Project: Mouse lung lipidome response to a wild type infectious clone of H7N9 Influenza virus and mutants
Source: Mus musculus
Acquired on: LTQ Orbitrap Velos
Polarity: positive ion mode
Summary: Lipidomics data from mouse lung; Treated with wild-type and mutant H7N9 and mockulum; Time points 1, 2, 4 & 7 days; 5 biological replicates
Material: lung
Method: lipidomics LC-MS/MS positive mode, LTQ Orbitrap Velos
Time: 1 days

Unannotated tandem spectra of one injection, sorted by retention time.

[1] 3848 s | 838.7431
* 551.5746	7.50
* 565.5338	3.16
* 577.5643	6.56
* 653.6061	33.35
* 654.6152	3.84
* 655.6017	12.32
* 697.6594	6.37
* 761.5548	5.90
* 777.8431	5.29
* 778.6967	72.27
* 779.6183	100.00
* 780.6201	6.67
* 791.6014	11.16
* 838.7461	6.07

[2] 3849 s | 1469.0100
* 600.5869	33.42
* 814.0554	20.03
* 852.5510	37.99
* 869.5480	50.00
* 870.5205	100.00
* 877.5409	32.76
* 878.5713	47.36
* 895.5857	45.39
* 896.5726	59.23
* 920.6465	31.84
* 922.4730	14.15
* 1188.7937	30.64
* 1227.7457	23.89
* 1451.4172	38.75

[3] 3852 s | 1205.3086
* 341.9658	100.00
* 355.1159	95.31
* 356.2177	82.86
* 430.1985	51.17
* 431.1309	54.49
* 445.3771	86.87
* 782.4510	54.15
* 843.8638	52.59
* 915.1575	55.47
* 916.7327	49.12
* 939.5422	64.55
* 1094.8711	56.54
* 1146.9148	52.83
* 1188.3950	73.10

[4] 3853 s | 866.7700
* 124.9994	4.16
* 184.0726	100.00
* 317.2080	3.62
* 549.4857	3.83

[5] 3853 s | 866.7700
* 184.0455	6.26
* 521.5146	9.05
* 523.5439	9.75
* 547.5756	41.80
* 549.5690	100.00
* 551.5532	4.29
* 565.6191	3.13
* 575.5798	11.38
* 577.6053	3.56
* 611.5483	3.52
* 725.7013	4.44
* 803.7977	29.30
* 807.6681	4.57
* 848.8202	3.73

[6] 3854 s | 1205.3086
* 250.8388	37.01
* 341.0617	78.35
* 341.9555	40.61
* 371.0936	73.40
* 445.0821	94.60
* 832.7334	32.54
* 838.7004	32.71
* 1014.8185	29.75
* 1023.8706	36.25
* 1031.7361	35.24
* 1123.0442	32.85
* 1130.8738	41.62
* 1187.1848	100.00
* 1188.0961	41.59

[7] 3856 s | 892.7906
* 124.9991	3.25
* 184.0724	100.00
* 317.2076	7.42
* 549.4839	3.63
* 575.5005	8.69
* 611.4631	5.18
* 612.4643	3.18
* 635.4614	4.18
* 637.4767	4.47

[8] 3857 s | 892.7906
* 547.4980	36.77
* 549.5128	27.42
* 573.5065	43.16
* 575.5237	100.00
* 576.2706	4.65
* 577.5714	7.54
* 591.5404	5.34
* 593.5275	3.48
* 601.5396	10.95
* 611.5137	3.52
* 637.5388	4.04
* 811.7883	7.01
* 829.7502	86.18
* 874.8188	6.39

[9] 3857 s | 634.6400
* 252.2677	11.60
* 253.2711	12.56
* 254.2747	3.45
* 264.2679	81.05
* 265.2711	100.00
* 266.2744	29.25
* 268.2991	11.20
* 282.2784	20.54
* 283.2816	24.63
* 284.2847	6.71
* 369.3909	3.53
* 616.6334	7.63
* 634.6415	3.32

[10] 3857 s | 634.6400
* 264.2912	47.53
* 265.2349	44.78
* 266.2164	7.54
* 282.2441	6.39
* 283.2552	5.50
* 368.4153	3.16
* 369.3906	5.13
* 603.6967	14.10
* 604.7128	6.66
* 615.6646	100.00
* 616.6011	43.21

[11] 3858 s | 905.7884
* 577.6116	18.67
* 603.5352	18.04
* 604.5890	36.05
* 605.5577	21.40
* 606.5892	35.67
* 623.5343	28.28
* 631.6691	22.78
* 632.5813	32.78
* 823.7543	82.51
* 842.8387	100.00
* 860.8271	40.34
* 870.8029	83.07
* 887.8994	44.29
* 888.8462	79.41

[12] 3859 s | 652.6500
* 297.2286	3.95
* 311.3041	4.26
* 589.5598	5.51
* 607.4860	8.26
* 634.6458	100.00
* 635.5847	7.32

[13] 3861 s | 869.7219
* 124.9994	2.02
* 184.0725	57.96
* 185.0761	6.32
* 295.2231	3.88
* 321.2390	4.43
* 575.5018	3.50
* 587.4628	6.25
* 589.4785	2.26
* 597.4821	3.32
* 613.4784	12.35
* 615.4930	10.17
* 641.5093	2.24
* 869.7167	100.00

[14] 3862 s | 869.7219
* 184.0102	8.41
* 295.2555	3.66
* 321.2163	4.34
* 575.6238	16.80
* 587.5090	28.76
* 589.4938	25.92
* 597.4918	12.80
* 599.5894	3.30
* 613.5262	100.00
* 614.4983	4.67
* 615.5292	29.35
* 641.5483	5.72
* 755.6334	3.64
* 851.7949	16.24

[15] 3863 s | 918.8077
* 573.5198	29.71
* 575.5526	29.00
* 599.6196	7.98
* 601.5728	30.59
* 603.6704	3.47
* 617.6156	4.68
* 619.5997	3.14
* 837.8843	6.61
* 855.7833	100.00
* 873.7253	4.12
* 900.8740	10.26

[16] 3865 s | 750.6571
* 95.0856	3.72
* 146.9810	7.95
* 184.0725	100.00
* 185.0761	23.79
* 186.0767	9.81
* 387.2877	4.23
* 452.3806	4.13
* 453.2188	3.53
* 478.3977	3.12
* 579.3574	7.26
* 626.5823	38.67
* 705.4974	16.25

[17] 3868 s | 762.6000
* 184.0295	100.00
* 185.0049	4.88
* 577.6068	8.44
* 621.6438	6.48
* 663.5051	21.95
* 744.7463	5.76
* 745.7239	5.83

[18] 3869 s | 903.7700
* 575.5929	39.80
* 576.5533	40.83
* 601.6770	29.34
* 603.5339	42.83
* 604.6217	67.32
* 605.5781	28.10
* 630.6609	52.26
* 843.7122	47.98
* 858.2009	40.69
* 858.9487	55.28
* 867.8444	34.00
* 868.8263	28.48
* 885.9238	100.00
* 886.7791	58.73

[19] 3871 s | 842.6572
* 184.0058	100.00
* 293.2513	4.66
* 585.4612	19.83
* 586.5272	12.52
* 587.5390	5.11
* 588.5378	4.00
* 613.5874	4.22
* 657.6954	16.16
* 701.6862	4.83
* 757.6442	8.00
* 782.8092	3.56
* 783.6655	5.21
* 823.8217	6.33
* 824.8260	16.11

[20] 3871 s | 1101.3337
* 163.0594	5.98
* 223.0631	6.06
* 237.0781	100.00
* 238.0786	22.88
* 239.0748	14.01
* 311.0970	5.93
* 312.0989	3.07

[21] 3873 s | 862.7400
* 547.5250	18.19
* 549.5599	33.76
* 561.4615	4.57
* 563.5337	36.99
* 565.5242	19.08
* 575.5713	51.07
* 577.5853	7.51
* 588.7513	3.88
* 589.5452	94.24
* 590.2424	6.35
* 591.5380	100.00
* 617.5806	25.32
* 844.9376	6.48
* 845.7738	28.30

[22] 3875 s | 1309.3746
* 341.0301	5.49
* 355.1064	11.74
* 356.9789	6.77
* 429.1418	8.97
* 430.2640	6.77
* 446.1098	5.52
* 941.8966	4.68
* 1068.1130	6.45
* 1259.4946	11.38
* 1261.1965	100.00
* 1274.4116	4.99
* 1275.9160	7.09
* 1281.7568	7.51
* 1293.0408	6.37

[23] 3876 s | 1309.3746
* 266.8482	6.38
* 341.0300	10.38
* 355.1034	11.54
* 429.0490	14.62
* 429.9383	7.51
* 445.1016	7.26
* 503.8905	9.65
* 973.7709	5.62
* 982.0579	8.39
* 1034.8026	12.84
* 1258.4825	5.58
* 1260.2571	100.00
* 1274.4133	20.36
* 1291.1019	16.00

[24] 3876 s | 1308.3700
* 355.0966	28.52
* 429.0120	32.13
* 503.0959	17.16
* 902.1532	5.49
* 1152.9622	5.38
* 1220.0829	6.24
* 1243.4210	8.17
* 1247.8671	6.38
* 1257.8536	16.65
* 1259.2150	100.00
* 1260.1115	9.19
* 1273.3785	15.92
* 1290.4901	5.16
* 1291.2052	5.28

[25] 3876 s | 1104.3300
* 149.0425	3.73
* 163.0588	6.35
* 223.0622	8.34
* 224.0618	4.45
* 225.0565	4.92
* 237.0781	100.00
* 238.0787	37.77
* 239.0746	38.67
* 240.0760	5.81
* 311.0981	5.70
* 735.8440	3.19

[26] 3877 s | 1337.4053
* 281.0807	23.93
* 341.0130	33.28
* 342.0107	22.25
* 355.1377	100.00
* 356.1139	23.13
* 357.0002	36.91
* 429.1147	72.71
* 430.2355	45.02
* 431.1851	35.42
* 503.3908	27.17
* 1261.3718	75.73
* 1275.3995	36.45
* 1294.4889	30.08
* 1320.7604	19.06

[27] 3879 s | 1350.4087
* 605.5137	18.97
* 926.8029	23.44
* 996.7161	19.70
* 1093.3755	14.94
* 1163.2223	20.31
* 1220.9365	33.69
* 1234.1578	18.10
* 1238.5155	20.94
* 1266.7977	36.99
* 1287.3317	22.49
* 1291.1837	100.00
* 1292.0026	18.09
* 1304.8279	37.06
* 1309.4088	16.30

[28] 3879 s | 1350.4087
* 791.4517	31.05
* 1008.0249	22.64
* 1116.0515	21.67
* 1218.7196	22.45
* 1236.1754	26.64
* 1262.4786	48.14
* 1276.4606	36.79
* 1288.3850	27.25
* 1290.0549	81.20
* 1291.2028	31.67
* 1293.0199	67.19
* 1320.3809	22.50
* 1332.1965	29.30
* 1350.4115	100.00

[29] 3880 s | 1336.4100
* 281.0343	12.63
* 325.0193	12.10
* 340.9827	33.62
* 355.0927	100.00
* 371.1241	9.48
* 414.9964	14.78
* 429.1193	84.57
* 445.2372	12.18
* 503.1591	55.22
* 1258.6318	11.68
* 1259.5389	13.33
* 1272.4723	9.14
* 1273.3442	38.45
* 1276.1605	12.45

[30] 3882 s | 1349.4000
* 826.7253	52.07
* 950.8337	40.72
* 951.5486	68.52
* 962.8098	86.65
* 1144.4913	37.34
* 1185.4260	31.24
* 1230.0166	40.25
* 1237.4294	55.47
* 1273.2264	100.00
* 1288.7411	36.28
* 1305.7611	67.18
* 1307.5887	32.30
* 1308.5605	59.82
* 1333.0822	51.77

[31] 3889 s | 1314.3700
* 337.2614	40.53
* 416.1649	54.03
* 434.0961	51.51
* 525.2305	56.89
* 668.8073	73.12
* 701.8071	66.54
* 1107.7389	100.00
* 1140.2355	52.09
* 1212.0854	49.78
* 1265.5079	54.46
* 1278.0955	41.94
* 1283.1494	45.82
* 1296.8318	48.43
* 1298.1173	42.68

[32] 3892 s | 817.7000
* 183.9951	100.00
* 184.9857	15.15
* 185.9705	4.10
* 798.7777	8.26
* 799.7588	12.19

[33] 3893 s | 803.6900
* 183.9993	100.00
* 185.0111	14.15
* 185.9774	3.91
* 547.4875	6.68
* 549.5052	3.12
* 662.6702	15.45
* 759.5306	3.33
* 760.6375	4.29
* 784.7646	8.07
* 785.7543	17.07

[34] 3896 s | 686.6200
* 411.4044	33.06
* 412.3989	80.96
* 413.3742	70.36
* 414.0508	3.14
* 551.6484	8.59
* 552.6070	39.04
* 553.5524	100.00
* 554.2795	5.56

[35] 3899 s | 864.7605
* 549.4579	52.34
* 551.5342	17.98
* 563.4810	40.70
* 565.4691	28.59
* 577.6009	22.60
* 589.4431	10.78
* 590.5125	36.47
* 591.4810	100.00
* 592.5789	23.99
* 593.6079	29.49
* 619.5895	14.18
* 681.6042	11.27
* 805.5815	81.69
* 847.7462	39.36

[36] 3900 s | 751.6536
* 361.2802	28.78
* 362.0137	4.06
* 364.2957	63.09
* 389.3398	29.86
* 392.3126	100.00
* 414.3628	4.97
* 611.6610	15.14
* 628.7076	18.64
* 650.6737	8.66
* 693.5164	3.65
* 707.5946	7.98
* 709.6271	27.91
* 734.6360	35.60
* 735.7120	13.53

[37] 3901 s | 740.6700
* 439.4878	15.14
* 440.4842	13.85
* 441.4483	14.01
* 459.3941	34.38
* 467.5398	14.81
* 487.4515	21.78
* 597.6163	15.10
* 599.6304	52.69
* 625.5504	30.25
* 680.8668	12.83
* 681.5995	100.00
* 695.5276	33.94
* 697.5769	14.20
* 722.8474	28.44

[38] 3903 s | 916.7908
* 575.5762	56.98
* 589.5287	100.00
* 591.5272	48.75
* 601.5762	33.74
* 615.5647	54.93
* 616.5822	11.55
* 617.5575	93.85
* 618.5225	18.29
* 619.6665	19.84
* 853.7657	23.82
* 871.7190	84.33
* 881.8314	24.21
* 898.9185	11.44
* 899.8281	22.29

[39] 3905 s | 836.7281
* 146.9812	12.88
* 550.4891	3.55
* 653.5983	5.40
* 654.6136	100.00
* 778.6054	40.53

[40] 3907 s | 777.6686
* 121.0992	4.30
* 123.1155	4.16
* 135.8746	3.62
* 136.0613	4.08
* 146.9811	11.77
* 151.1113	10.10
* 184.0724	100.00
* 185.0769	16.37
* 207.1492	3.82
* 330.0392	3.87
* 385.2737	8.92
* 386.2783	9.67
* 578.5223	5.81
* 653.6007	66.99

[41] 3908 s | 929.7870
* 601.5530	11.70
* 603.5675	35.80
* 630.5514	25.41
* 631.5138	27.89
* 783.6820	21.10
* 869.6949	54.68
* 870.6512	37.58
* 871.7209	34.60
* 884.8759	23.44
* 893.8365	45.27
* 894.8438	13.42
* 897.9126	23.47
* 911.8104	100.00
* 912.7891	14.28

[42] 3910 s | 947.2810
* 601.7444	12.29
* 603.6122	12.48
* 619.7152	10.23
* 639.4784	10.67
* 665.6671	45.56
* 667.6692	14.03
* 690.5914	10.29
* 695.4745	10.43
* 697.9850	10.07
* 829.6849	14.86
* 865.9805	15.76
* 883.9590	100.00
* 929.0073	64.14
* 929.9573	9.88

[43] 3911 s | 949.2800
* 648.4982	34.67
* 668.6130	32.70
* 723.6093	28.67
* 805.8182	30.09
* 837.8013	34.05
* 838.8119	72.14
* 864.8147	100.00
* 888.8445	28.91
* 889.7333	36.37
* 891.2861	28.21
* 913.1818	29.72
* 930.9413	45.14
* 931.9249	69.30
* 940.8140	32.33

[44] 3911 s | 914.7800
* 575.6289	4.95
* 587.5826	11.69
* 599.5501	26.34
* 601.5555	59.47
* 603.5675	7.10
* 613.5127	11.53
* 615.5329	74.27
* 616.5909	5.36
* 617.5262	100.00
* 619.5603	9.86
* 869.7162	80.42
* 879.8008	8.69
* 896.9889	11.10
* 897.7610	76.42

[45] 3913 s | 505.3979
* 281.0551	9.92
* 282.1166	7.43
* 283.1088	19.80
* 417.4364	8.93
* 445.3880	19.09
* 447.2133	21.17
* 459.5517	19.18
* 460.4030	48.97
* 461.5631	7.57
* 463.5086	7.76
* 486.5439	8.70
* 487.4795	100.00
* 488.3636	20.53
* 496.9155	16.03

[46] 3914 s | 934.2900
* 576.6751	27.49
* 578.5016	21.21
* 605.5342	33.42
* 606.7554	46.25
* 631.5850	33.74
* 632.5929	100.00
* 633.5699	47.71
* 649.5464	25.34
* 651.5643	32.55
* 662.6439	21.16
* 870.8462	98.08
* 871.9607	26.74
* 903.9872	22.46
* 916.0104	96.25

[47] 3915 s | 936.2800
* 538.1084	18.47
* 577.6750	24.16
* 623.4847	40.82
* 633.4043	21.17
* 653.4974	71.75
* 654.4792	26.29
* 655.5441	77.78
* 665.5166	17.14
* 841.5607	20.30
* 873.3177	18.67
* 876.7303	62.01
* 900.9851	27.60
* 917.9983	80.21
* 918.7587	100.00

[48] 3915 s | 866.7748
* 124.9996	3.62
* 184.0725	100.00

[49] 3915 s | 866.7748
* 547.4768	42.58
* 549.5262	54.88
* 551.5300	100.00
* 565.5565	18.14
* 577.5574	36.67
* 578.5043	26.86
* 579.5419	28.78
* 592.5378	31.30
* 593.5011	49.98
* 611.5001	29.76
* 613.5332	25.00
* 725.6555	24.98
* 807.5978	24.57
* 848.7819	20.29

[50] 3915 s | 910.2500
* 149.0443	91.75
* 221.0833	88.23
* 223.0798	41.70
* 225.0421	59.08
* 239.0940	40.38
* 299.0607	45.75
* 301.0576	39.33
* 343.0147	49.61
* 355.0685	73.14
* 356.0696	58.50
* 357.0665	94.63
* 359.0288	62.16
* 360.0273	49.68
* 361.0246	100.00

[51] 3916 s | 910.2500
* 340.9873	19.37
* 341.9637	13.15
* 342.9977	28.15
* 355.0693	33.72
* 356.0591	27.61
* 357.0393	51.12
* 358.0412	20.69
* 359.0822	12.96
* 429.0960	42.70
* 430.0772	58.79
* 431.0661	100.00
* 432.0719	52.05
* 433.0497	39.87
* 893.1145	13.05

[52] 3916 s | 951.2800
* 457.2930	36.25
* 512.6040	30.34
* 556.8251	29.64
* 591.5927	50.44
* 617.0276	27.96
* 667.5990	31.20
* 669.6616	61.12
* 791.6986	48.86
* 821.6650	60.16
* 863.9280	34.44
* 889.2759	67.47
* 920.0642	58.41
* 933.1000	100.00
* 934.0671	67.38

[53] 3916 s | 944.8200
* 100.1118	100.00
* 184.0728	20.25
* 235.9259	3.86
* 261.2208	5.83
* 262.8313	3.79
* 357.9234	3.82
* 412.8336	4.39
* 424.8929	3.96
* 554.8764	3.88
* 572.6212	4.27
* 599.4984	5.57
* 603.5068	5.36
* 650.9330	4.37
* 688.5038	5.71

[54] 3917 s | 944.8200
* 599.5443	14.20
* 601.5649	7.17
* 603.6212	4.82
* 617.5616	3.83
* 881.8065	100.00
* 899.8420	3.43
* 926.8756	16.27

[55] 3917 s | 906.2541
* 149.0444	52.44
* 167.0549	11.44
* 221.0838	65.43
* 225.0423	42.41
* 239.0943	30.35
* 281.0504	38.67
* 285.0089	37.55
* 299.0610	52.44
* 341.0170	56.79
* 355.0691	100.00
* 359.0277	90.92
* 400.9838	13.82
* 415.0356	19.41
* 429.0877	32.54

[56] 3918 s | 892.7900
* 95.0853	3.93
* 109.1004	3.58
* 124.9990	4.16
* 184.0724	100.00
* 315.1912	6.79
* 317.2062	4.00
* 319.2233	4.86
* 547.4670	3.24
* 551.5001	3.48
* 573.4827	5.54
* 577.5149	7.57
* 611.4657	3.23
* 635.4631	4.15
* 637.4600	3.44

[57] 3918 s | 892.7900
* 547.5186	9.74
* 551.5730	11.86
* 573.5260	47.53
* 575.5433	22.67
* 576.6202	8.00
* 577.5751	74.17
* 591.5537	26.90
* 592.5331	9.95
* 593.5332	19.13
* 619.5897	9.74
* 637.5212	12.90
* 811.7725	13.26
* 829.7399	100.00
* 874.8503	25.85

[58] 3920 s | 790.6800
* 183.9653	100.00
* 184.9255	10.72
* 492.4162	3.67
* 547.5454	3.09
* 605.5637	99.66
* 649.6010	16.38
* 666.7108	5.13
* 747.5695	6.10
* 771.7177	4.49
* 772.7552	10.00
* 773.6882	13.71

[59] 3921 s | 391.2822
* 113.0900	32.76
* 148.9864	94.87
* 166.9842	22.03
* 260.3276	3.52
* 261.1431	19.02
* 279.1030	100.00
* 279.7040	5.75
* 373.3211	8.87

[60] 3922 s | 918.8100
* 100.1118	10.67
* 184.0724	100.00
* 257.8647	5.84
* 262.3097	5.44
* 282.0433	5.39
* 376.8141	6.13
* 393.7348	5.56
* 485.5849	6.34
* 532.2289	5.39
* 555.7078	6.34
* 605.5256	8.07
* 636.4667	14.93
* 659.9678	5.54
* 736.8631	5.84

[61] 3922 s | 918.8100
* 573.6172	11.74
* 575.6299	7.13
* 577.5621	11.61
* 590.6626	4.07
* 591.5810	7.11
* 599.5775	10.08
* 601.5646	5.31
* 603.6544	11.10
* 616.6389	7.09
* 617.5455	8.81
* 837.8898	6.03
* 855.7972	100.00
* 873.8438	7.94
* 900.9104	23.99

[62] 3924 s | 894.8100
* 319.2380	7.78
* 549.5309	72.04
* 551.5609	23.20
* 575.5402	100.00
* 577.5726	92.79
* 578.5707	7.17
* 593.5529	8.70
* 611.5975	10.41
* 613.5233	19.22
* 637.5266	8.95
* 638.5222	8.14
* 639.5161	24.64
* 831.7655	55.97
* 876.8468	8.62

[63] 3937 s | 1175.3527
* 163.0597	5.31
* 223.0629	6.52
* 237.0784	100.00
* 238.0787	18.42
* 239.0752	14.51
* 311.0972	4.86

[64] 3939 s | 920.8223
* 573.5385	4.08
* 575.5338	95.90
* 577.5314	42.46
* 578.4875	3.82
* 593.5930	6.05
* 601.5327	66.99
* 603.5874	42.82
* 619.5758	5.98
* 637.5121	4.49
* 638.5179	6.59
* 838.7924	4.32
* 839.8102	7.84
* 857.8110	100.00
* 902.8157	12.81

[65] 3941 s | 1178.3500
* 163.0603	5.43
* 223.0624	9.35
* 225.0500	3.39
* 237.0782	100.00
* 238.0787	38.89
* 239.0748	34.77
* 240.0769	4.68
* 311.0974	3.69

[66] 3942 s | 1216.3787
* 485.2697	44.84
* 584.2080	40.45
* 590.4729	44.79
* 610.5349	39.18
* 621.4317	62.22
* 742.5806	100.00
* 835.1165	42.91
* 846.8605	48.36
* 940.9023	55.45
* 1068.1163	30.03
* 1074.7927	44.81
* 1088.1222	47.67
* 1156.5265	35.77
* 1197.9353	35.69

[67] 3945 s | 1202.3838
* 672.6273	10.93
* 778.7557	11.69
* 837.8005	32.98
* 855.4717	9.99
* 913.2443	10.70
* 1018.9213	12.57
* 1024.2206	15.82
* 1060.5370	12.82
* 1126.3669	100.00
* 1157.4146	9.76
* 1185.0547	47.80
* 1185.9438	9.78
* 1186.6273	10.46
* 1202.3893	16.22

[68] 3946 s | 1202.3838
* 837.8188	11.83
* 838.8771	11.25
* 898.0399	6.67
* 903.2604	6.47
* 1025.9060	6.55
* 1062.0126	8.00
* 1111.1400	10.16
* 1114.7601	6.99
* 1125.3936	100.00
* 1142.1718	11.39
* 1143.0549	8.11
* 1170.3851	8.22
* 1184.0707	14.56
* 1185.0897	26.37

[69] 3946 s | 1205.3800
* 576.3640	19.44
* 757.8499	29.85
* 837.7970	36.15
* 839.8546	24.52
* 865.5668	23.57
* 872.7029	34.60
* 964.6708	28.83
* 992.2327	29.04
* 1099.2522	32.46
* 1106.1748	52.45
* 1145.2878	73.84
* 1148.1918	40.67
* 1151.9296	20.75
* 1188.0836	100.00

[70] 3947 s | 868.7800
* 124.9995	3.78
* 184.0726	100.00
* 317.2074	4.33
* 319.2242	3.15
* 611.4628	6.45
* 612.4668	5.54

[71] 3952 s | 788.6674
* 184.0018	100.00
* 184.9605	13.75
* 490.4299	21.58
* 492.4200	20.92
* 494.4261	14.27
* 548.5178	15.93
* 550.5028	22.64
* 574.5787	21.59
* 601.5520	21.11
* 602.5729	61.43
* 648.6939	15.33
* 754.7354	14.01
* 771.6967	17.55
* 772.6685	98.14

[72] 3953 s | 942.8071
* 577.6408	5.66
* 599.5770	7.55
* 601.5656	10.70
* 603.5709	26.29
* 613.5243	3.97
* 615.5231	80.13
* 617.5479	22.86
* 630.6110	4.35
* 641.5719	4.16
* 879.7755	15.12
* 883.7369	5.29
* 897.1937	16.13
* 897.8317	100.00
* 924.7770	12.24

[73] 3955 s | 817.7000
* 184.0322	100.00
* 185.0178	18.40
* 186.0099	6.27
* 798.6925	7.64
* 799.7773	22.58
* 800.8496	3.26

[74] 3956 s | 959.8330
* 631.5823	17.55
* 632.5004	35.54
* 677.5813	19.66
* 837.7677	28.02
* 874.7753	38.68
* 896.9167	52.69
* 899.8623	47.28
* 900.5918	16.96
* 914.8574	48.40
* 921.7635	29.58
* 923.8198	27.23
* 927.9182	19.01
* 941.8019	100.00
* 942.8171	29.23

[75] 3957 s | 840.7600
* 527.5519	12.44
* 543.4840	12.49
* 545.5214	12.09
* 566.5748	5.51
* 567.5578	7.60
* 597.5447	16.69
* 599.5895	13.31
* 655.6487	39.38
* 779.7771	12.61
* 780.7029	100.00
* 781.6829	54.98
* 793.6498	6.82
* 822.9858	8.28
* 823.7715	54.30

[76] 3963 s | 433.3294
* 99.0685	16.15
* 127.0486	48.78
* 141.0529	61.57
* 148.9518	21.92
* 208.9644	4.45
* 275.0785	96.78
* 289.0820	100.00
* 293.2098	30.74
* 307.1641	27.83
* 318.9052	5.00
* 320.9163	42.90
* 322.8974	34.47
* 345.0738	5.13
* 415.3808	20.43

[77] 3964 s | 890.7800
* 549.5808	3.02
* 575.5497	45.61
* 577.5541	29.22
* 589.5282	11.60
* 591.5372	92.48
* 592.4498	3.13
* 593.5461	17.53
* 603.5458	14.32
* 617.5668	100.00
* 619.5626	52.00
* 855.8627	3.96
* 873.0565	4.35
* 873.7831	21.20

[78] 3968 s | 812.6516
* 184.0641	16.43
* 197.1337	8.67
* 208.0909	5.27
* 467.5715	10.53
* 605.7338	4.56
* 607.6768	4.96
* 627.6014	100.00
* 671.6560	7.39
* 725.6282	7.96
* 752.6688	4.00
* 753.6697	26.66
* 777.8033	7.00
* 794.8925	8.72
* 795.7361	45.58

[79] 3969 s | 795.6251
* 197.0504	100.00
* 543.5278	13.26
* 585.6005	14.55
* 597.5521	9.14
* 599.6223	25.46
* 611.6653	13.88
* 645.5446	9.06
* 671.5597	12.04
* 699.6355	9.88
* 713.5973	20.00
* 739.6655	9.21
* 763.6569	49.63
* 764.6171	13.67
* 777.6421	53.08

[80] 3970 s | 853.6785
* 120.9657	10.53
* 130.0375	5.25
* 144.9001	4.62
* 162.9550	11.98
* 164.0072	17.81
* 184.0724	100.00
* 185.0764	8.23
* 348.7312	5.32
* 426.4008	7.12
* 597.4915	7.09
* 670.6302	5.24
* 673.7491	5.24
* 690.6450	17.42
* 712.6284	30.52

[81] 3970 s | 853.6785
* 184.0391	8.12
* 523.5419	3.18
* 571.5002	4.66
* 580.5974	3.63
* 597.5710	17.94
* 711.7189	7.39
* 712.6614	100.00
* 793.6577	3.60
* 794.7186	61.43
* 795.7909	5.66
* 810.6488	36.04
* 835.0869	3.68
* 835.7771	18.47
* 836.7792	10.02

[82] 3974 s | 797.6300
* 95.0854	4.31
* 109.1010	4.26
* 123.1166	3.12
* 149.1319	3.07
* 184.0725	41.70
* 196.0721	6.30
* 197.0800	88.53
* 198.0833	28.12
* 199.0851	5.21
* 264.2670	2.87
* 797.6327	100.00

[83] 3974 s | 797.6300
* 184.0317	16.82
* 197.0344	100.00
* 198.0262	29.98
* 600.5686	17.70
* 601.7178	12.72
* 614.6267	10.32
* 656.7122	17.04
* 715.6284	19.01
* 737.7231	11.01
* 738.6337	36.78
* 764.6829	17.82
* 765.6918	47.96
* 766.6852	14.95
* 779.6974	43.68

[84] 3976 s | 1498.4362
* 599.6100	24.19
* 626.3787	19.57
* 637.3330	16.74
* 873.5558	26.10
* 875.4171	35.42
* 876.6533	10.64
* 880.5734	35.01
* 882.8214	12.81
* 897.6235	100.00
* 899.4471	21.46
* 900.5908	10.80
* 923.5293	14.29
* 930.8773	26.29
* 1469.4727	21.40

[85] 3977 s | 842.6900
* 184.0077	100.00
* 197.0406	32.76
* 198.0411	15.04
* 523.5438	12.30
* 545.5308	14.16
* 547.5710	11.73
* 601.6281	16.08
* 602.6844	11.35
* 603.5608	21.97
* 657.5903	19.03
* 782.6864	13.49
* 797.7164	62.74
* 824.8475	33.64
* 825.8235	95.65

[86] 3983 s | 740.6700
* 440.3806	39.62
* 441.3713	33.03
* 465.4295	31.71
* 466.4046	91.41
* 467.4076	100.00
* 468.4091	28.98
* 469.4213	27.49
* 494.4425	17.69
* 495.4337	23.80
* 550.5344	37.70
* 551.5220	71.88
* 578.5728	42.90
* 579.5470	93.07
* 723.6632	32.10

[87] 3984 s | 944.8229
* 601.5289	15.66
* 603.5992	25.66
* 617.5474	100.00
* 618.7429	3.20
* 619.5828	20.58
* 881.9750	3.73
* 899.7996	23.05

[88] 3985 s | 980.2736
* 149.0442	66.26
* 167.0547	17.35
* 221.0833	82.18
* 225.0420	60.94
* 239.0939	37.48
* 281.0500	73.39
* 285.0084	33.15
* 299.0607	100.00
* 341.0168	55.08
* 344.9742	18.79
* 355.0686	86.08
* 359.0272	93.90
* 415.0352	43.60
* 429.0876	26.39

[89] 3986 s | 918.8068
* 575.6824	12.96
* 577.6129	32.37
* 589.6010	6.11
* 591.5416	48.58
* 593.5653	10.57
* 603.5953	14.26
* 617.5654	100.00
* 618.6027	12.92
* 619.6021	25.49
* 621.7306	4.93
* 872.9692	4.65
* 873.8108	23.67
* 900.9725	4.03
* 901.8312	12.36

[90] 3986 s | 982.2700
* 149.0443	100.00
* 221.0832	83.74
* 225.0419	57.37
* 239.0930	37.94
* 281.0500	63.28
* 285.0078	33.23
* 299.0605	89.99
* 301.0569	30.81
* 341.0160	47.36
* 355.0679	69.24
* 356.0690	31.88
* 359.0277	81.93
* 360.0274	35.42
* 361.0251	37.40

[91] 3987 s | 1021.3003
* 551.5897	20.52
* 658.0944	21.15
* 659.5648	52.18
* 683.7468	20.64
* 828.8079	18.57
* 829.7045	15.83
* 839.6289	19.94
* 857.6780	13.34
* 865.6021	20.02
* 957.9484	20.86
* 960.7434	15.89
* 963.9349	33.80
* 1003.1714	100.00
* 1004.0688	40.48
